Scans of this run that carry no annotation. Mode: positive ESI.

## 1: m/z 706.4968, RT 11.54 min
117.095=57
175.137=38
186.128=33
313.201=30
351.227=32
371.242=29
380.248=63
389.253=70
409.268=87
409.770=40
438.290=100
438.792=43
447.294=89
467.311=97
467.813=49
496.331=77
496.835=41
505.336=77
525.351=60
525.855=34
554.373=41
554.875=28
563.376=65
583.395=32
621.418=74
622.421=27
679.460=95
680.464=34

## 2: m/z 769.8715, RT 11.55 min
99.086=55
117.096=72
157.126=62
175.136=79
380.248=55
388.246=58
389.251=60
405.249=57
409.267=86
417.266=88
438.287=68
446.286=100
447.295=85
467.309=67
475.307=85
475.810=62
496.330=78
504.330=83
505.332=88
533.350=80
563.376=82
591.389=58
621.414=66
679.462=87
695.453=59
721.161=87
737.499=84
753.494=65

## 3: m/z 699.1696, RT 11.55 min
87.050=25
99.086=31
115.080=26
117.096=92
157.126=36
175.137=76
186.129=35
215.150=27
233.178=38
313.199=29
371.242=27
380.247=52
389.253=78
409.269=77
438.290=85
447.294=100
448.299=26
467.311=74
467.812=28
496.331=64
496.832=27
505.336=93
525.353=47
554.372=42
563.377=81
621.419=84
679.461=89
680.464=24

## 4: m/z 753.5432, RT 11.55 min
117.096=49
157.126=34
186.128=34
233.178=35
389.252=42
409.270=35
424.275=34
438.293=44
447.292=50
453.294=40
467.311=36
482.317=49
505.338=43
511.335=36
540.356=34
563.374=39
593.385=35
621.418=33
651.430=40
679.459=39
706.149=90
706.486=100
706.820=77
707.155=33
737.501=42
750.181=46
750.512=52
750.841=36

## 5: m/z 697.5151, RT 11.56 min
87.050=29
99.086=35
108.090=29
115.080=43
117.096=91
157.126=39
175.137=93
186.128=40
233.177=40
313.202=35
331.208=29
351.229=33
380.249=67
389.253=86
409.268=100
438.289=87
438.791=44
447.294=99
467.309=93
467.811=52
496.331=66
496.831=34
505.334=86
525.352=61
554.373=39
563.375=68
621.416=57
679.459=53

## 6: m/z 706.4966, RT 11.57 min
117.095=53
157.108=29
175.137=42
186.127=33
313.201=33
351.228=30
380.248=62
389.252=71
409.268=89
409.771=38
438.290=98
438.791=45
447.294=88
467.310=96
467.812=46
496.331=83
496.832=43
505.335=82
525.353=69
525.854=39
554.372=46
554.874=29
563.377=78
583.393=33
621.419=86
622.420=30
679.461=100
680.462=36

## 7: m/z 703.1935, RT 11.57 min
117.096=49
175.137=42
186.128=30
313.201=30
351.226=29
371.242=30
380.248=60
389.253=72
409.268=87
409.770=39
438.290=100
438.792=46
447.295=94
467.310=91
467.812=49
496.331=79
496.833=42
505.336=79
525.352=61
525.855=32
554.372=45
563.378=67
583.394=30
621.418=78
679.461=92
680.463=31
700.217=33
700.469=30

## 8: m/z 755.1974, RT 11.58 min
99.086=40
117.095=54
175.137=40
389.253=46
395.255=43
409.267=42
419.261=35
424.274=58
438.289=51
447.293=49
453.295=61
467.309=47
477.303=36
482.316=64
482.823=34
496.332=41
505.336=47
511.337=45
540.357=39
563.379=37
621.419=49
651.429=34
679.462=38
706.151=73
706.486=100
706.818=60
709.470=38
737.503=47

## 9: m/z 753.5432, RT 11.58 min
99.086=48
117.096=80
157.127=57
175.137=69
233.178=43
389.254=49
409.271=63
424.275=70
438.289=65
447.293=66
453.294=72
467.311=42
482.316=74
496.333=53
505.336=50
511.336=59
540.357=42
563.377=52
569.376=49
593.388=50
621.416=53
651.428=42
679.457=50
706.152=86
706.487=100
706.820=89
709.468=48
737.501=62

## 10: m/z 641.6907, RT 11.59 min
117.095=72
133.090=48
371.244=64
389.246=49
402.265=54
409.271=75
431.282=69
433.278=51
438.289=66
447.297=100
467.309=72
467.808=63
482.314=63
489.326=54
496.334=96
511.336=52
512.834=56
518.338=55
519.339=51
525.356=64
534.341=52
554.376=75
563.365=71
584.386=54
612.412=80
621.409=54

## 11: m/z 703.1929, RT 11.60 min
117.096=58
175.137=36
186.128=29
313.202=31
351.227=30
371.243=29
380.249=61
389.253=78
409.270=79
409.770=31
438.290=100
438.792=46
447.295=89
467.310=91
467.813=42
496.332=81
496.833=41
505.336=75
525.353=63
525.854=29
554.373=40
563.378=71
583.395=29
621.419=78
679.462=95
680.464=35
700.217=34
700.468=27

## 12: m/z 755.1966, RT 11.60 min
117.096=64
175.136=45
389.255=47
395.253=56
409.270=64
419.263=54
424.274=63
438.291=78
447.295=71
453.296=79
467.310=71
477.306=46
482.318=79
496.331=63
505.335=47
511.337=87
525.353=45
540.360=58
540.862=41
563.376=44
593.387=42
621.419=54
651.430=44
679.461=58
706.151=81
706.487=100
706.821=75
737.504=70

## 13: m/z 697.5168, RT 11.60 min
99.086=33
117.096=82
157.125=29
175.136=53
186.128=34
233.178=42
313.201=30
331.210=27
351.227=28
380.249=63
389.253=79
409.270=93
409.771=34
438.290=88
438.793=31
447.295=100
467.311=88
467.811=40
496.331=73
496.833=31
505.335=64
525.353=52
525.852=26
554.376=32
554.875=28
563.375=62
621.416=65
679.460=58

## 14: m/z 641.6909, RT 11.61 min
117.096=57
133.091=47
349.178=39
380.250=33
389.245=63
403.255=35
409.266=78
433.283=55
438.288=73
447.293=65
460.316=34
467.307=54
467.810=44
476.305=45
483.307=40
489.319=53
496.331=100
497.325=36
505.327=44
518.348=59
533.341=36
534.338=36
554.368=51
554.876=43
563.367=77
612.416=34
621.419=61
639.400=40

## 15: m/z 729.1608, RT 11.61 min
115.080=1
117.097=2
175.138=2
505.337=2
621.417=1
689.463=2
706.153=93
706.340=1
706.487=100
706.688=2
706.822=69
707.156=34
707.489=14
707.830=4
710.979=2
711.221=2
711.971=2
725.157=2
725.395=1
725.499=35
725.575=2
725.833=52
726.082=2
726.167=35
726.501=17
726.834=8
727.174=2
727.476=3

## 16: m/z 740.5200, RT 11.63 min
99.086=40
117.095=61
157.126=39
175.137=54
375.237=38
389.252=40
402.262=64
409.274=57
431.280=48
431.785=37
438.290=52
447.294=58
460.304=67
460.808=36
467.312=45
489.322=57
491.321=42
496.333=63
505.337=46
525.351=38
563.383=53
679.460=59
720.832=100
721.160=93
721.499=62
721.830=42
723.488=47
737.503=66

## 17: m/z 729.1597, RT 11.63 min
117.096=3
175.136=2
447.294=2
525.353=2
547.359=2
563.374=2
621.412=2
689.463=2
705.996=2
706.057=2
706.152=92
706.322=2
706.487=100
706.820=67
707.154=33
707.490=15
707.823=7
708.155=2
711.479=3
725.157=2
725.499=51
725.834=87
725.992=2
726.167=62
726.502=29
726.836=13
727.164=4
727.491=3

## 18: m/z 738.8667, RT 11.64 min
117.096=70
175.137=47
186.128=41
380.253=43
389.253=40
409.270=48
431.285=66
433.280=42
438.292=60
447.295=59
460.304=54
467.313=54
489.324=64
489.823=43
491.323=54
505.338=56
518.345=49
525.352=42
563.379=46
621.421=59
679.455=54
720.832=43
721.161=44
723.490=41
735.503=100
735.833=81
736.170=74
736.509=46

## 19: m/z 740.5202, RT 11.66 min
99.085=3
117.095=4
175.137=4
380.248=3
389.254=3
402.260=5
409.270=4
431.282=4
438.290=4
447.293=5
460.304=6
467.312=5
467.813=3
489.324=4
491.322=4
496.331=3
505.335=4
518.347=3
525.352=3
563.379=3
621.422=4
665.445=4
679.462=4
720.831=4
721.165=3
723.491=4
737.502=5
740.511=100

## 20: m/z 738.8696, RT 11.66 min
115.080=56
117.096=100
157.127=60
175.137=90
186.128=60
373.240=53
380.248=55
389.255=74
402.260=77
409.268=73
431.282=100
433.281=70
438.292=86
447.294=96
460.303=92
467.311=85
489.324=71
496.335=84
505.333=81
518.345=67
549.362=61
563.382=65
621.422=89
665.444=67
679.458=83
723.490=75
735.500=57
735.840=91

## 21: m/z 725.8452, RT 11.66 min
117.097=5
175.137=6
186.129=4
380.249=5
389.252=6
409.269=9
438.290=9
438.794=5
447.294=9
467.311=9
467.813=4
496.330=9
505.337=7
525.355=6
525.853=5
554.374=4
563.380=6
621.419=5
679.462=10
680.467=4
706.153=51
706.488=52
706.822=30
707.156=14
707.491=5
722.168=5
722.490=4
725.836=100

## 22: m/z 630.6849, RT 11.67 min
87.050=63
158.968=78
226.956=63
305.159=47
389.251=49
396.239=43
403.251=53
409.269=46
409.771=40
431.281=45
432.269=39
438.291=64
467.312=100
483.311=57
489.327=59
496.336=66
496.835=47
518.343=65
525.353=65
537.327=41
541.350=47
547.369=55
554.370=89
583.394=41
595.364=57
607.405=39
628.412=42

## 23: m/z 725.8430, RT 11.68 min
87.050=4
117.096=5
186.128=4
380.249=8
380.750=4
389.255=8
409.270=9
409.773=4
438.291=11
438.796=5
447.298=10
467.312=11
467.813=5
496.332=9
496.836=5
505.338=9
525.355=6
525.855=4
563.378=6
621.421=7
679.461=7
706.153=31
706.488=34
706.822=19
707.157=10
707.492=4
722.495=4
725.836=100

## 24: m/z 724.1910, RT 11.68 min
117.096=14
157.108=9
175.137=14
186.129=11
380.252=9
389.252=15
409.271=18
438.291=21
438.793=9
447.296=20
467.312=19
467.816=12
496.334=14
505.339=21
525.352=16
563.379=16
621.419=12
679.464=16
706.156=48
706.488=51
706.822=26
720.831=69
721.164=100
721.499=78
721.831=32
722.166=12
722.234=11
722.487=10

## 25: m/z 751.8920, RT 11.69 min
117.096=63
175.138=41
389.254=41
395.257=47
409.268=53
419.264=49
424.275=60
438.293=56
447.296=56
453.296=65
467.311=65
477.306=45
482.316=70
496.333=52
505.338=39
511.340=54
525.355=42
540.359=56
563.377=42
569.379=44
621.424=45
651.433=45
679.463=47
709.475=45
725.502=51
725.836=100
726.174=72
737.500=54

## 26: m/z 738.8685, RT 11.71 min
117.096=100
157.127=49
175.137=50
186.128=49
373.241=53
380.250=60
389.255=52
402.264=71
409.269=75
431.283=71
433.278=66
438.291=65
447.296=88
460.304=75
467.314=81
467.816=56
489.324=72
491.320=51
496.331=75
505.338=69
518.346=74
525.355=54
563.379=57
607.405=52
621.420=81
665.447=52
679.460=74
723.486=60

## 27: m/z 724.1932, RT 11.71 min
117.096=39
175.137=27
186.128=22
233.179=18
380.248=23
380.752=16
389.252=38
409.270=33
438.292=41
438.794=25
447.294=45
467.314=42
496.332=43
496.836=22
505.337=35
525.353=35
554.374=20
563.378=36
583.393=19
621.421=32
679.460=43
706.153=59
706.488=45
706.824=25
720.827=61
721.163=100
721.494=62
721.830=25

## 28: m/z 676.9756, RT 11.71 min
115.080=84
117.097=100
133.092=59
177.116=56
373.243=45
389.254=65
409.274=65
410.260=50
438.292=45
446.285=66
447.289=52
460.302=59
467.310=52
467.813=44
468.303=48
490.320=45
496.337=88
505.328=65
511.338=47
518.344=47
562.372=46
569.378=48
584.390=57
591.397=51
613.404=52
621.417=63
675.450=58
676.969=82

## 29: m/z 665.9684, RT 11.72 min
175.138=58
226.955=46
380.250=40
389.250=38
417.264=55
424.277=41
431.280=41
433.277=45
439.283=44
446.285=63
447.293=40
453.295=47
461.292=41
467.312=46
475.306=47
482.323=45
489.324=51
496.328=41
504.329=61
525.857=40
533.350=50
540.364=38
591.397=42
663.446=82
663.690=100
663.945=68
664.446=46
665.964=37

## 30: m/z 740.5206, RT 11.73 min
117.096=4
175.137=3
375.238=3
380.251=3
389.253=3
402.261=4
409.270=4
431.284=5
433.280=3
438.292=5
447.293=4
460.303=4
467.310=4
489.324=5
489.826=3
496.332=4
505.337=4
518.346=4
525.355=3
547.366=3
563.378=3
607.404=3
621.422=4
665.448=3
679.463=3
723.487=3
737.501=5
740.510=100

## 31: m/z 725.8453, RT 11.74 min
117.096=5
175.137=5
186.128=3
233.178=3
351.230=3
380.249=5
389.253=6
409.270=7
409.772=3
438.291=7
438.794=4
447.295=8
467.312=8
467.814=3
496.331=7
496.833=3
505.336=6
525.354=6
525.855=3
554.374=5
554.877=3
563.376=5
621.420=5
679.463=6
706.153=5
706.488=6
706.824=4
725.835=100

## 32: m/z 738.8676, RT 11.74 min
117.096=100
157.127=62
175.137=66
375.239=59
380.251=57
389.255=60
402.261=57
409.269=92
431.284=92
433.279=66
438.291=81
447.294=86
460.304=92
467.312=68
489.323=86
491.324=63
496.332=64
505.336=61
518.347=65
525.352=54
547.364=55
549.361=55
563.379=66
621.419=73
665.446=83
679.461=75
723.490=74
736.742=58

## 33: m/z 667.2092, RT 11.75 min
117.097=4
133.091=4
175.136=5
226.956=4
388.244=5
389.254=3
405.246=4
409.271=5
417.266=4
438.292=6
446.289=5
447.293=4
453.295=4
467.315=4
468.307=4
475.310=5
482.315=4
489.322=4
504.326=5
511.338=5
519.336=4
525.353=4
533.346=4
540.358=4
562.368=4
576.390=4
664.444=4
667.200=100

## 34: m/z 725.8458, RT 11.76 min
117.096=5
175.137=4
186.128=3
313.201=2
351.228=3
380.250=5
389.254=6
409.270=7
409.772=3
438.291=9
438.794=4
447.296=7
467.312=8
467.814=4
496.332=8
496.833=4
505.337=6
525.355=7
525.857=3
554.375=4
554.878=3
563.379=5
583.395=3
621.421=6
679.462=6
680.465=3
706.489=3
725.835=100

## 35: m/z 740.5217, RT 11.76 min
117.096=71
175.137=61
373.240=52
380.249=58
389.254=68
402.262=64
409.271=63
431.283=78
433.278=69
438.291=83
447.296=87
460.304=93
460.806=52
467.312=91
467.813=57
489.326=95
496.333=76
505.335=73
518.346=70
525.351=55
547.366=67
563.378=60
607.404=56
621.418=61
665.446=71
679.463=72
723.487=82
737.502=100

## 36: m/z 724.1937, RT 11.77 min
99.086=28
117.095=62
175.137=51
186.129=45
233.179=28
313.203=36
351.228=34
371.242=33
380.250=66
389.254=68
409.271=78
409.772=34
438.291=90
438.792=46
447.294=100
467.311=94
467.813=48
496.331=74
496.835=50
505.337=83
525.352=63
525.854=33
554.374=50
554.877=33
563.378=78
583.394=30
621.420=75
679.461=93

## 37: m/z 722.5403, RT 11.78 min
117.095=55
175.137=42
186.129=26
313.202=27
351.229=29
371.243=28
380.248=57
380.751=26
389.254=56
409.270=83
409.772=29
438.291=100
438.792=44
447.296=79
467.312=98
467.814=48
496.333=80
496.834=40
505.338=65
525.353=63
525.855=38
554.374=43
554.877=28
563.377=67
583.395=32
621.421=69
679.464=79
680.465=28

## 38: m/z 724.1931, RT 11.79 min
117.095=57
157.108=25
157.126=26
175.137=44
186.128=40
233.178=26
313.201=33
380.249=57
389.253=70
409.270=76
409.771=43
438.291=100
438.793=45
447.295=85
467.311=96
467.813=48
496.333=79
496.834=40
505.337=85
525.353=71
525.855=38
554.374=51
554.876=28
563.376=71
583.395=32
621.420=78
679.461=92
680.462=34

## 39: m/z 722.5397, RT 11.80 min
117.096=48
157.107=26
175.137=44
186.128=27
233.179=23
313.202=24
351.229=30
380.250=56
389.255=54
409.269=84
409.771=30
438.291=100
438.792=44
447.294=76
467.312=91
467.815=44
496.333=75
496.835=40
505.336=60
525.355=64
525.856=33
554.374=45
554.875=28
563.377=57
583.396=33
621.421=62
679.462=76
680.467=28

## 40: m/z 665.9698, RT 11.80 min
117.096=81
175.138=55
226.955=69
380.251=67
409.268=68
424.275=58
438.286=97
446.292=70
460.303=92
467.311=82
475.315=64
489.323=71
496.331=72
518.341=51
525.354=57
533.348=63
540.357=71
547.366=69
554.370=100
563.380=50
569.377=51
583.389=52
612.415=57
621.421=73
627.422=54
663.453=51
663.952=62
665.963=60

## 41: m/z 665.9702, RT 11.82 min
87.049=52
117.094=70
158.969=49
175.138=54
226.955=63
233.178=50
389.253=45
409.268=62
438.290=87
446.286=44
447.291=59
460.302=43
467.311=65
489.322=43
496.331=100
505.329=53
511.335=49
518.345=62
525.353=95
547.362=57
554.369=70
554.877=50
563.372=51
577.380=48
583.399=45
605.401=43
621.410=55
663.438=43

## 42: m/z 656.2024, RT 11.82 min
117.095=64
151.089=71
157.126=58
373.242=58
388.248=66
395.256=56
403.246=58
417.267=62
424.276=76
438.288=84
439.281=59
439.778=60
446.289=77
447.287=83
453.292=62
468.301=70
482.315=100
489.324=80
490.316=79
511.341=57
533.345=58
540.360=78
541.349=61
554.370=63
562.364=64
569.371=62
577.879=57
598.904=63

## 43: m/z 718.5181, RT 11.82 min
99.085=23
117.095=74
157.125=31
175.137=50
186.128=34
233.177=38
313.201=26
351.230=28
380.248=53
389.252=61
409.269=68
409.770=26
438.290=74
438.792=35
447.292=100
467.310=83
467.813=35
496.332=65
496.833=27
505.333=89
525.351=54
525.855=23
554.373=38
563.376=83
583.390=28
621.417=74
679.460=62
714.977=35

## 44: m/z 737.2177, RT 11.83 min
117.096=64
175.137=52
373.239=54
375.237=38
380.248=54
389.252=44
402.262=73
409.267=65
431.280=100
433.279=65
438.289=88
447.293=73
460.303=92
467.311=71
489.322=71
489.824=47
491.320=65
496.329=73
505.332=59
518.343=72
525.349=46
547.366=59
576.383=39
607.401=46
621.415=51
665.443=63
679.460=59
723.488=61

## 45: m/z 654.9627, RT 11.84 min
117.095=81
409.265=82
419.263=60
424.277=67
438.287=70
446.286=61
447.288=64
453.301=74
460.309=58
461.297=64
467.313=73
468.302=70
482.312=69
489.325=77
496.328=62
497.327=79
511.334=65
512.333=65
519.338=79
525.349=68
533.348=74
540.354=100
548.359=66
554.371=82
555.366=70
563.373=68
621.405=61
627.422=67

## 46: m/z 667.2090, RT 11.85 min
117.096=52
175.138=48
226.954=50
380.247=50
402.265=56
409.271=100
411.249=40
431.277=50
438.287=67
447.288=49
460.305=37
467.309=94
489.321=63
496.327=93
504.330=49
505.330=45
518.339=45
525.352=53
525.855=58
547.365=38
554.372=58
554.871=36
583.395=60
585.379=35
621.408=39
643.413=41

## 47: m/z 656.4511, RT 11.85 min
89.065=61
117.094=72
366.230=57
380.246=69
389.247=72
409.263=82
424.272=85
438.287=64
453.295=72
460.297=66
461.292=67
467.310=95
489.325=96
496.329=100
497.319=70
504.326=59
505.329=62
511.337=58
511.835=54
518.349=61
525.353=81
540.355=71
540.863=60
547.365=64
562.370=64
563.369=54
570.370=65
577.378=54

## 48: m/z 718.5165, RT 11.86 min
99.085=27
115.080=38
117.096=67
157.109=27
157.125=32
175.137=67
186.127=40
233.177=41
313.200=26
371.241=31
380.249=55
389.252=76
409.267=74
438.290=100
438.792=28
447.294=99
467.311=95
467.812=30
496.331=73
496.834=31
505.335=100
525.352=68
554.370=48
563.377=76
621.418=70
679.459=75
680.460=27
714.981=49

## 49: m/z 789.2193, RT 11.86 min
99.085=56
117.095=57
157.126=57
175.135=64
380.249=54
388.246=76
409.265=54
417.268=73
424.277=53
438.290=87
446.290=100
447.294=65
467.309=66
475.308=91
496.331=52
504.325=75
511.337=51
533.348=59
562.369=61
563.374=72
591.388=62
679.460=79
725.499=83
725.835=64
737.502=53
740.176=68
740.505=82
740.844=71

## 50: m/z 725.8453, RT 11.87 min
117.096=48
175.137=33
186.128=31
313.202=32
351.228=31
380.248=60
380.750=25
389.252=65
409.270=80
409.771=33
438.290=96
438.793=49
447.293=79
467.311=100
467.812=46
496.331=87
496.834=47
505.335=65
525.351=71
525.855=39
554.374=54
554.877=31
563.378=60
583.396=37
621.419=69
622.423=25
679.462=85
680.463=30

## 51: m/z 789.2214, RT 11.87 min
99.085=54
117.095=100
157.127=58
175.137=53
351.226=55
388.249=59
389.251=55
417.267=82
438.291=63
446.286=90
447.295=71
467.312=97
475.309=77
475.812=58
482.314=55
496.332=53
504.329=95
505.337=59
533.347=89
562.369=78
562.873=57
591.389=64
621.419=68
679.461=62
725.494=60
725.837=82
726.170=57
740.512=94

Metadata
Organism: Mus musculus
MS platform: impact
Study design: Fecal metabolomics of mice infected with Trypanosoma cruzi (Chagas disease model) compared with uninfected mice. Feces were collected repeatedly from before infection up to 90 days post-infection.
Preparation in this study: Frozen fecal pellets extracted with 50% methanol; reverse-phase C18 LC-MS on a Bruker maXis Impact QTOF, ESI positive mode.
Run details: time: day 21 post-infection; latitude and longitude as deposited: 32.84 N, 117.26 W; infection phase: post; method: LC-MS C18 positive ESI, maXis Impact; extract: 50% methanol; material: feces; treatment: uninfected control; health: healthy
